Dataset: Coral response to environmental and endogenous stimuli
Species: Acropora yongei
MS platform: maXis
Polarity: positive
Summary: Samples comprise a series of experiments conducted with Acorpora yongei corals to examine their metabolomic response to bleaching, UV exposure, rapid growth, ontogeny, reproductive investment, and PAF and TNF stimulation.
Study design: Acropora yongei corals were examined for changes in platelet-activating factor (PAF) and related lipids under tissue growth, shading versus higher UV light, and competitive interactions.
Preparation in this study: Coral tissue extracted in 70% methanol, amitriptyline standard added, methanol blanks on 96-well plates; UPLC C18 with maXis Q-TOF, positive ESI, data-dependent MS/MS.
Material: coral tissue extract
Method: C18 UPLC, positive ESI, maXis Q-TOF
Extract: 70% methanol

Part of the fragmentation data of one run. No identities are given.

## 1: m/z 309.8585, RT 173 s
#peak_mz,RelativeIntensity
115.091,19
129.101,100
199.181,37
215.913,20
222.164,17
222.952,20
229.140,22
229.939,17
247.102,18
248.174,18
253.108,30
257.196,29
263.072,18
301.683,46

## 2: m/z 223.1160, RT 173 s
#peak_mz,RelativeIntensity
116.930,23
117.071,15
118.075,18
119.070,15
127.056,14
130.098,17
134.939,13
136.932,16
143.077,28
144.081,100
145.083,15
155.065,20
169.028,18
198.945,13

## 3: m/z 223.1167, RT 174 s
#peak_mz,RelativeIntensity
101.949,18
105.070,10
116.930,11
117.068,10
120.956,12
128.036,11
129.043,14
143.072,12
144.081,100
145.082,11
162.910,13
184.972,13
185.049,11
210.011,11

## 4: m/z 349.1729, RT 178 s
#peak_mz,RelativeIntensity
125.059,81
130.066,85
132.083,100
169.097,92
187.033,76
202.047,83
221.137,92
222.851,76
231.901,78
272.108,78
284.038,95
290.111,77
291.862,78
327.230,81

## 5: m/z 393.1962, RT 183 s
#peak_mz,RelativeIntensity
91.055,88
98.066,94
110.071,82
112.079,89
140.922,92
209.049,85
209.072,88
232.165,97
258.150,100
264.112,95
270.165,85
284.136,85
352.138,91
372.148,100

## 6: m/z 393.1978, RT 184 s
#peak_mz,RelativeIntensity
120.081,100
130.062,71
131.076,76
139.003,71
158.115,69
193.108,70
221.102,69
230.047,92
237.100,70
241.175,92
247.111,74
308.893,75
331.122,75
338.895,69

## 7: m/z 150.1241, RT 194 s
#peak_mz,RelativeIntensity
93.074,6
107.071,4
107.085,5
117.074,5
120.082,26
121.045,4
121.085,6
122.099,4
134.098,63
134.944,6
135.106,100
136.108,15
137.114,8
148.111,8

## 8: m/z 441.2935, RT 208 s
#peak_mz,RelativeIntensity
95.091,12
116.072,26
132.974,11
163.035,11
185.166,100
199.181,20
213.160,48
229.157,33
233.076,13
245.054,14
255.086,11
255.188,11
277.105,13
331.234,11

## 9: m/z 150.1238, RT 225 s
#peak_mz,RelativeIntensity
106.065,11
107.071,8
108.082,7
115.054,5
118.066,13
120.080,15
121.087,5
132.083,5
133.165,5
134.098,41
135.105,100
136.109,15
148.112,9
150.126,24

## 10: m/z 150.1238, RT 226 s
#peak_mz,RelativeIntensity
92.059,5
104.053,6
105.054,6
107.079,4
118.077,4
119.073,6
120.080,15
132.097,5
134.098,52
135.105,100
136.108,26
138.087,5
141.959,5
148.113,5

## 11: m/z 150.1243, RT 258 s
#peak_mz,RelativeIntensity
104.049,4
107.070,4
115.054,10
117.072,4
118.070,5
120.082,24
121.087,4
133.091,4
134.097,53
134.129,5
135.104,100
136.108,18
136.130,4
137.111,4

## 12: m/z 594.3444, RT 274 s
#peak_mz,RelativeIntensity
104.109,17
117.102,15
123.044,17
129.099,14
132.100,14
230.153,17
331.372,17
355.192,15
399.165,16
405.800,16
480.297,22
558.344,42
576.355,100
577.352,44

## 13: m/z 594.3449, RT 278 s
#peak_mz,RelativeIntensity
104.106,29
106.109,7
132.103,7
139.078,11
148.074,8
307.153,8
412.086,8
423.983,8
506.173,9
558.343,29
576.353,100
577.355,38
577.403,7
578.382,7

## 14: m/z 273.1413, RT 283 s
#peak_mz,RelativeIntensity
105.071,96
121.099,58
135.120,38
143.095,37
149.130,54
155.005,39
164.096,38
186.223,39
213.132,78
225.103,43
226.123,42
231.141,100
240.144,44
244.134,65

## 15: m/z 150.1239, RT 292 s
#peak_mz,RelativeIntensity
96.079,4
106.061,4
107.073,10
117.071,6
118.064,4
120.081,14
121.085,9
122.096,6
132.083,4
134.098,66
135.106,100
136.109,22
148.114,4
150.127,11

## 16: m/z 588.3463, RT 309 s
#peak_mz,RelativeIntensity
104.106,80
162.008,13
164.081,13
184.074,100
213.091,14
215.062,15
255.128,13
283.147,13
303.100,12
319.216,12
403.299,13
405.299,28
485.379,13
570.351,17

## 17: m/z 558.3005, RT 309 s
#peak_mz,RelativeIntensity
95.085,17
104.102,18
123.084,18
135.043,17
153.051,19
154.030,21
155.151,19
184.076,100
185.079,29
195.143,20
243.083,18
327.209,18
331.151,17
331.662,20

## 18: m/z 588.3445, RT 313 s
#peak_mz,RelativeIntensity
125.002,19
184.075,100
185.080,10
211.097,9
309.047,12
325.171,9
337.059,10
349.890,11
363.179,10
371.120,11
405.301,18
417.148,10
442.353,12
467.221,9

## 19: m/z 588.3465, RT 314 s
#peak_mz,RelativeIntensity
165.128,13
184.074,100
185.082,18
223.098,13
260.059,12
291.126,13
307.151,13
314.981,12
365.970,12
405.300,19
406.316,14
419.179,17
503.287,18
588.355,18

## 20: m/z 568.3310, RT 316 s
#peak_mz,RelativeIntensity
132.101,22
169.054,24
197.080,21
200.929,20
201.163,20
368.911,23
381.186,19
395.199,20
416.380,22
439.227,18
441.219,19
442.244,100
443.245,33
483.272,21

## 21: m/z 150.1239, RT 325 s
#peak_mz,RelativeIntensity
91.053,6
93.070,3
94.080,3
106.066,4
107.068,3
112.007,3
118.065,4
120.082,22
124.079,3
133.071,3
134.098,62
135.105,100
136.111,10
148.117,4

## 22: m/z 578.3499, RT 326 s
#peak_mz,RelativeIntensity
104.106,44
132.102,26
223.104,20
305.169,19
309.218,25
374.998,21
381.096,19
407.237,20
560.355,100
560.451,23
561.339,20
561.377,32
576.346,21
576.377,32

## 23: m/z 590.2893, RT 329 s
#peak_mz,RelativeIntensity
98.980,6
133.102,6
179.143,9
184.075,15
242.042,10
289.215,10
331.264,22
349.277,6
387.288,14
405.301,100
406.304,19
418.296,7
468.264,7
503.283,7

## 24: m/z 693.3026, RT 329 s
#peak_mz,RelativeIntensity
141.069,71
163.060,64
176.117,71
200.145,62
309.134,61
372.174,59
393.211,59
444.867,80
451.190,61
493.170,59
518.208,68
531.268,62
630.348,100
662.742,64

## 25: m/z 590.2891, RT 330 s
#peak_mz,RelativeIntensity
167.137,8
173.021,8
175.146,9
184.074,33
289.219,12
331.265,23
332.264,8
349.272,17
387.289,13
388.292,8
405.301,100
406.303,14
418.293,8
503.283,10

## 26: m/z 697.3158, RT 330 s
#peak_mz,RelativeIntensity
97.069,9
124.046,11
137.056,11
211.091,9
259.080,11
291.122,9
295.187,9
309.166,9
326.144,9
342.908,10
349.681,9
563.821,12
694.373,9
695.322,100

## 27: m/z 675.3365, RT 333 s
#peak_mz,RelativeIntensity
109.101,19
133.102,38
145.052,21
159.116,35
161.133,39
163.063,40
171.117,19
173.134,23
175.149,51
199.152,25
231.212,28
241.197,79
259.206,100
351.254,52

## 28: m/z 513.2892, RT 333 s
#peak_mz,RelativeIntensity
105.069,32
133.101,27
145.105,32
149.135,34
159.117,30
161.134,76
163.151,29
173.129,34
175.150,27
184.073,100
217.193,30
241.194,59
259.207,80
351.256,32

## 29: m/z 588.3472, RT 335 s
#peak_mz,RelativeIntensity
104.108,40
165.128,5
175.149,6
184.074,100
185.076,6
258.110,6
331.264,12
332.269,6
387.292,10
405.298,15
485.265,10
503.277,11
504.290,8
570.353,7

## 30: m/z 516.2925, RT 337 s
#peak_mz,RelativeIntensity
104.106,46
105.066,9
123.121,8
124.996,13
166.065,15
184.076,100
185.077,11
240.931,8
258.114,15
333.245,13
335.030,9
337.183,8
341.152,8
380.979,8

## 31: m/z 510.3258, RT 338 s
#peak_mz,RelativeIntensity
104.109,100
106.111,29
109.061,25
132.103,77
186.044,34
207.132,27
211.100,26
221.943,30
253.164,27
273.219,25
278.143,25
311.185,30
339.203,24
507.217,28

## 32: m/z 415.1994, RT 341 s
#peak_mz,RelativeIntensity
107.085,15
111.046,17
113.099,15
119.086,100
120.091,14
135.115,15
162.977,14
191.023,16
214.083,17
271.099,16
298.108,14
301.108,18
335.184,14
347.938,16

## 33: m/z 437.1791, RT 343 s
#peak_mz,RelativeIntensity
107.083,81
125.097,73
180.104,95
249.184,73
251.164,95
253.142,78
301.181,76
321.160,86
329.242,87
355.160,87
365.007,100
371.216,83
375.199,81
377.220,79

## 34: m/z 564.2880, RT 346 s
#peak_mz,RelativeIntensity
93.077,7
104.110,6
117.070,10
119.085,6
121.099,7
146.982,100
157.098,7
240.110,8
359.261,33
360.262,9
381.242,32
382.247,9
505.234,65
506.236,11

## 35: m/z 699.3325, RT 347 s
#peak_mz,RelativeIntensity
252.040,38
275.122,84
285.223,49
329.157,35
343.176,39
347.726,32
353.178,34
358.161,38
391.248,40
525.344,36
530.260,100
530.753,38
537.301,32
697.396,39

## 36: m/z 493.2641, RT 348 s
#peak_mz,RelativeIntensity
97.029,14
105.071,14
107.087,11
119.086,18
129.068,11
131.085,15
133.100,12
147.116,12
159.115,10
162.134,9
184.075,100
185.081,17
237.221,9
241.194,10

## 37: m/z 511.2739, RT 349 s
#peak_mz,RelativeIntensity
107.087,46
121.102,52
131.084,45
133.102,50
135.117,51
145.100,41
149.134,42
159.115,45
161.133,62
171.118,48
175.148,83
241.194,100
259.209,65
277.216,47

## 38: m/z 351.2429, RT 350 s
#peak_mz,RelativeIntensity
105.071,39
107.085,36
119.087,60
121.102,100
129.071,49
131.086,35
133.101,53
135.118,37
145.102,58
147.117,41
157.099,36
173.133,59
175.149,41
241.197,34

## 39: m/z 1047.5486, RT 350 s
#peak_mz,RelativeIntensity
278.215,8
499.079,12
533.271,45
534.271,9
534.287,14
535.288,100
536.294,17
564.301,12
565.300,9
641.247,12
840.659,8
944.009,8
952.073,10
958.254,8

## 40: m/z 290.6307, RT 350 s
#peak_mz,RelativeIntensity
104.108,55
112.992,33
125.000,20
159.047,19
162.947,26
179.058,16
180.955,21
184.076,100
192.960,41
199.973,19
210.967,24
222.023,17
236.999,15
240.096,15

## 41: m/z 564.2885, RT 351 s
#peak_mz,RelativeIntensity
104.108,45
146.980,21
194.965,5
231.178,5
275.097,7
284.062,6
363.260,6
381.238,6
382.259,7
461.211,10
505.233,100
506.235,28
507.242,13
560.324,6

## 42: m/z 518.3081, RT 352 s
#peak_mz,RelativeIntensity
104.108,39
109.105,3
125.003,4
166.067,3
184.075,100
185.078,11
186.131,3
235.135,3
258.113,5
335.276,5
441.487,3
457.238,9
500.311,4

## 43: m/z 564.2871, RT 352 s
#peak_mz,RelativeIntensity
104.105,52
146.984,34
204.036,24
217.169,19
246.060,20
390.230,19
392.068,20
393.231,19
411.009,20
440.308,19
505.234,100
505.368,21
506.228,62
531.255,25

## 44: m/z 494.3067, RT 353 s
#peak_mz,RelativeIntensity
104.108,37
109.065,7
124.998,15
133.105,6
145.049,6
163.017,9
163.147,7
184.074,100
185.080,8
258.110,9
292.907,6
374.162,6
476.322,14
494.313,9

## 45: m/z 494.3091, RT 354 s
#peak_mz,RelativeIntensity
104.108,24
107.971,10
121.098,10
125.001,11
129.090,11
184.074,100
185.082,25
185.126,10
252.006,10
283.164,10
321.124,10
377.232,10
416.169,12
433.295,14

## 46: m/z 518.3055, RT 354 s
#peak_mz,RelativeIntensity
104.108,18
149.096,15
184.074,100
185.142,20
231.020,17
261.135,19
263.094,15
264.138,18
271.115,15
291.153,17
304.088,19
351.256,17
423.873,16
457.235,38

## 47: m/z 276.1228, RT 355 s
#peak_mz,RelativeIntensity
97.031,42
98.979,27
105.071,35
107.085,24
111.028,29
112.992,34
118.030,24
119.083,27
131.003,100
136.948,25
147.031,53
149.014,71
156.037,60
160.088,24

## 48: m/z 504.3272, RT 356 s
#peak_mz,RelativeIntensity
104.107,100
167.108,21
184.076,45
215.080,16
223.095,19
308.834,18
329.968,18
357.228,17
365.163,16
377.179,18
396.058,20
417.256,19
484.678,20
502.290,18

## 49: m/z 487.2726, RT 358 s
#peak_mz,RelativeIntensity
109.104,37
123.079,60
135.113,49
149.101,35
159.115,35
185.044,48
203.058,100
203.096,35
228.011,40
243.021,35
253.116,35
279.043,45
285.032,41
325.228,36

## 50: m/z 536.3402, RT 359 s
#peak_mz,RelativeIntensity
104.107,100
109.059,12
132.104,48
207.103,12
252.139,11
293.140,10
317.214,10
319.159,10
347.274,11
349.196,10
359.209,10
383.400,10
387.887,12
414.114,14

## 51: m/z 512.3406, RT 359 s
#peak_mz,RelativeIntensity
104.107,100
105.113,17
132.109,19
133.105,17
191.114,19
232.924,20
243.120,19
257.163,22
293.174,22
323.193,17
338.127,19
354.162,21
454.320,18
496.438,22

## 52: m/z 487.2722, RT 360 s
#peak_mz,RelativeIntensity
104.108,100
105.107,31
123.084,27
132.101,28
216.047,26
236.926,28
237.223,30
247.168,27
252.142,25
294.180,25
310.894,25
328.192,34
375.187,29
471.282,28

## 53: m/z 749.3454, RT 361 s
#peak_mz,RelativeIntensity
173.093,100
184.076,60
225.049,77
240.095,61
256.063,64
287.150,60
328.066,61
344.140,79
407.294,78
475.269,70
508.285,60
550.789,68
590.304,62
705.140,58

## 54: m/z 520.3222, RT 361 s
#peak_mz,RelativeIntensity
135.009,8
145.068,8
184.076,100
185.076,8
195.097,8
251.126,8
277.181,9
290.217,8
320.900,8
321.125,8
324.902,11
328.881,9
422.085,8
505.382,8

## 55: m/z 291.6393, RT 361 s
#peak_mz,RelativeIntensity
105.069,37
112.993,76
172.957,31
178.093,31
180.954,47
181.027,33
184.076,100
193.053,49
198.965,42
199.156,35
216.973,39
232.108,41
240.103,56
253.107,34

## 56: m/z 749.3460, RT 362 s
#peak_mz,RelativeIntensity
104.106,48
181.021,47
192.945,55
237.116,47
260.917,41
329.166,43
349.205,47
349.957,44
386.289,45
410.993,59
418.218,41
499.560,44
531.262,100
551.232,47

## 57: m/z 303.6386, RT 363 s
#peak_mz,RelativeIntensity
91.055,14
109.100,22
112.992,28
123.124,18
125.035,16
181.028,30
184.074,22
185.137,15
193.058,15
212.240,100
213.254,14
240.099,33
263.163,14
281.112,15

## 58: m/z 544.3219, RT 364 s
#peak_mz,RelativeIntensity
78.875,12
86.098,11
103.043,11
104.109,16
107.083,12
133.984,11
171.107,14
183.849,11
184.075,100
185.081,19
251.085,11
345.193,11
483.247,20
484.252,17

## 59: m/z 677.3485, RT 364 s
#peak_mz,RelativeIntensity
104.108,73
113.059,76
147.055,79
280.128,72
347.104,69
361.242,90
374.921,82
380.134,100
408.258,75
489.307,72
539.147,82
589.164,75
592.303,76
674.403,73

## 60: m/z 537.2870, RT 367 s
#peak_mz,RelativeIntensity
104.105,81
105.110,79
116.064,82
127.070,76
133.100,82
139.015,82
173.080,79
175.157,76
181.084,89
277.149,81
314.878,79
510.179,78
534.299,100
535.265,82

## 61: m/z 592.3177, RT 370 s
#peak_mz,RelativeIntensity
91.052,14
104.107,21
146.982,100
147.125,15
147.986,14
171.125,13
255.128,18
369.183,14
387.291,44
388.292,15
409.273,22
468.551,14
531.245,26
533.266,71

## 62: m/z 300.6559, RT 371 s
#peak_mz,RelativeIntensity
101.020,24
104.108,100
107.088,19
109.099,18
117.063,19
132.102,29
139.011,21
139.034,24
193.108,20
229.062,22
231.022,20
234.137,27
249.047,22
271.122,21

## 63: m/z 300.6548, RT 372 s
#peak_mz,RelativeIntensity
104.108,49
107.090,30
131.085,56
132.103,54
140.917,32
178.032,47
222.905,29
234.064,37
234.134,100
238.903,30
243.033,32
243.134,46
259.280,31
279.159,30

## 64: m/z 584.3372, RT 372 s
#peak_mz,RelativeIntensity
104.110,8
127.072,9
244.108,9
248.138,8
273.068,9
345.115,11
367.193,22
390.143,8
481.249,31
482.263,12
525.282,100
526.281,42
527.288,13
545.365,9

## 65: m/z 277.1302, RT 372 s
#peak_mz,RelativeIntensity
93.074,17
124.994,15
131.005,22
147.027,14
149.025,100
156.037,25
158.995,33
160.088,14
173.009,13
195.043,13
203.023,18
207.068,15
227.048,13
237.082,14

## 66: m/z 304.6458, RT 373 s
#peak_mz,RelativeIntensity
104.106,77
112.989,77
125.000,71
136.935,61
154.944,84
159.117,79
172.951,76
180.958,81
184.074,100
205.054,62
210.970,71
240.099,71
254.997,66
266.115,91

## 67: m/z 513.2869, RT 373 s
#peak_mz,RelativeIntensity
149.100,78
185.040,75
185.062,89
286.161,76
311.186,70
351.255,68
363.995,90
369.250,100
370.218,73
442.264,81
450.340,71
467.323,81
485.777,82
510.286,86

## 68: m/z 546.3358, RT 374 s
#peak_mz,RelativeIntensity
104.109,28
124.998,15
153.048,16
184.074,100
185.082,15
226.948,15
318.849,14
323.102,16
337.157,14
346.243,15
361.104,16
377.228,14
477.248,15
489.312,14

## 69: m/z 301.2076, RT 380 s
#peak_mz,RelativeIntensity
91.054,47
104.108,61
105.072,56
117.072,53
119.087,40
121.102,40
131.087,100
135.116,43
144.094,38
147.117,37
159.118,46
169.099,42
173.137,40
184.077,51

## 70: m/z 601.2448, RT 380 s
#peak_mz,RelativeIntensity
104.106,100
109.101,57
127.112,58
133.988,56
135.115,65
136.081,72
139.076,64
150.128,58
363.239,62
393.259,63
445.064,58
482.367,84
539.219,58
595.274,58

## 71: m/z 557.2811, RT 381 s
#peak_mz,RelativeIntensity
95.086,15
109.028,9
109.101,9
137.134,9
209.017,8
239.235,45
239.284,9
240.244,14
257.251,18
266.053,8
313.274,100
314.279,12
315.277,12
471.778,10

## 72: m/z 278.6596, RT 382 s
#peak_mz,RelativeIntensity
104.110,28
112.991,25
118.921,26
125.003,20
136.932,100
154.942,42
162.950,44
180.958,22
184.077,59
192.960,82
210.970,37
228.977,19
236.983,32
240.031,19

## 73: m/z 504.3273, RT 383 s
#peak_mz,RelativeIntensity
104.108,39
105.111,5
146.982,10
401.248,9
445.269,100
446.273,27
447.275,7

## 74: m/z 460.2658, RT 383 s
#peak_mz,RelativeIntensity
120.967,7
145.998,11
176.994,47
192.960,7
195.006,8
266.286,6
267.289,4
337.273,11
338.274,4
346.962,3
399.231,4
417.239,100
418.240,36
419.245,6

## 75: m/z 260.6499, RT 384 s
#peak_mz,RelativeIntensity
98.974,14
112.013,17
118.921,51
136.931,100
154.943,39
162.948,64
176.984,23
180.958,31
192.958,74
194.998,15
210.971,61
216.982,16
228.978,20
235.125,15

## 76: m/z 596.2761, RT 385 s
#peak_mz,RelativeIntensity
110.021,8
120.967,16
146.983,19
184.077,5
207.999,100
209.001,6
210.004,4
264.969,5
389.308,33
390.309,6
391.314,6
411.290,8
509.272,11
535.280,8

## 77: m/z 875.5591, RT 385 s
#peak_mz,RelativeIntensity
389.314,9
438.085,11
438.298,100
438.381,11
439.301,48
440.262,9
440.315,9
472.894,9
482.271,11
483.272,11
513.358,10
580.284,9
736.782,10
873.513,10

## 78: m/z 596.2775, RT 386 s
#peak_mz,RelativeIntensity
110.018,12
120.965,9
146.980,42
207.999,100
282.030,11
282.972,9
369.221,10
389.308,45
390.308,9
411.285,11
494.191,8
509.258,20
535.274,13
536.282,16

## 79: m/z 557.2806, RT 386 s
#peak_mz,RelativeIntensity
95.084,18
109.101,37
123.117,19
137.130,12
158.964,19
165.166,19
239.238,68
240.235,14
257.246,15
275.265,12
313.274,100
314.279,44
315.277,14
387.287,12

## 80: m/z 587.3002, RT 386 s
#peak_mz,RelativeIntensity
105.109,64
155.009,60
161.964,62
184.070,100
195.006,75
267.157,65
302.154,63
331.248,61
411.153,64
451.227,62
467.241,75
480.829,62
504.325,62
585.383,77

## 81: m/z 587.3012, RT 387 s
#peak_mz,RelativeIntensity
111.124,57
124.075,98
167.069,52
182.064,57
184.078,54
195.101,66
320.917,51
331.270,51
371.218,59
383.247,50
405.293,100
464.856,48
569.366,55
585.299,55

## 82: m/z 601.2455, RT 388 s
#peak_mz,RelativeIntensity
161.095,81
178.045,78
180.106,58
191.149,72
195.109,65
247.167,57
254.085,59
288.979,57
299.138,57
344.996,68
414.858,100
506.221,72
535.090,58
569.043,60

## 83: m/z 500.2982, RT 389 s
#peak_mz,RelativeIntensity
106.065,99
122.061,18
124.075,100
125.002,26
181.025,21
186.032,42
204.043,40
205.051,19
260.069,74
322.867,22
363.802,18
425.222,19
445.264,28
500.304,54

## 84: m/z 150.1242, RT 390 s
#peak_mz,RelativeIntensity
106.066,4
107.076,5
119.073,4
120.081,16
121.083,7
134.097,39
135.106,100
136.108,15
137.112,5

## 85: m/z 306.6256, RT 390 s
#peak_mz,RelativeIntensity
106.050,26
118.919,37
136.933,100
154.945,42
172.951,24
174.943,19
184.068,58
187.041,19
192.956,67
210.967,57
212.981,31
228.979,42
232.975,26
301.146,22

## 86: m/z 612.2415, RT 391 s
#peak_mz,RelativeIntensity
104.104,19
249.158,21
295.156,18
324.898,19
367.238,21
375.009,25
507.223,100
507.329,20
508.214,38
525.231,95
525.285,23
526.232,24
527.227,24
595.086,20

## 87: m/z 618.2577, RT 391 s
#peak_mz,RelativeIntensity
171.065,18
216.990,16
241.070,17
315.260,17
350.266,17
359.394,17
364.197,18
387.208,16
511.211,18
513.235,79
514.231,18
531.248,100
532.244,35
563.149,17

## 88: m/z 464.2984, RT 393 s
#peak_mz,RelativeIntensity
95.086,12
150.103,14
196.092,12
292.300,100
293.303,18
305.144,14
306.143,13
310.332,17
335.256,15
347.136,12
390.288,13
442.218,13
445.299,14
446.314,13

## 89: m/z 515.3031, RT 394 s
#peak_mz,RelativeIntensity
104.108,51
119.046,52
139.069,60
167.077,51
169.082,50
181.029,56
185.039,100
203.053,84
216.144,49
259.120,66
266.144,53
315.101,54
332.899,48
377.233,47

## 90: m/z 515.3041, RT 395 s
#peak_mz,RelativeIntensity
156.926,60
179.117,75
184.073,63
210.115,60
282.160,89
293.180,70
329.181,65
337.143,64
359.198,68
363.006,100
377.198,60
459.254,83
470.850,65
513.268,63

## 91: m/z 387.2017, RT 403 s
#peak_mz,RelativeIntensity
197.049,10
203.011,9
210.955,11
248.920,10
255.156,8
264.264,8
267.265,10
271.138,12
280.901,9
283.147,8
299.132,13
324.328,100
325.329,13
326.323,9
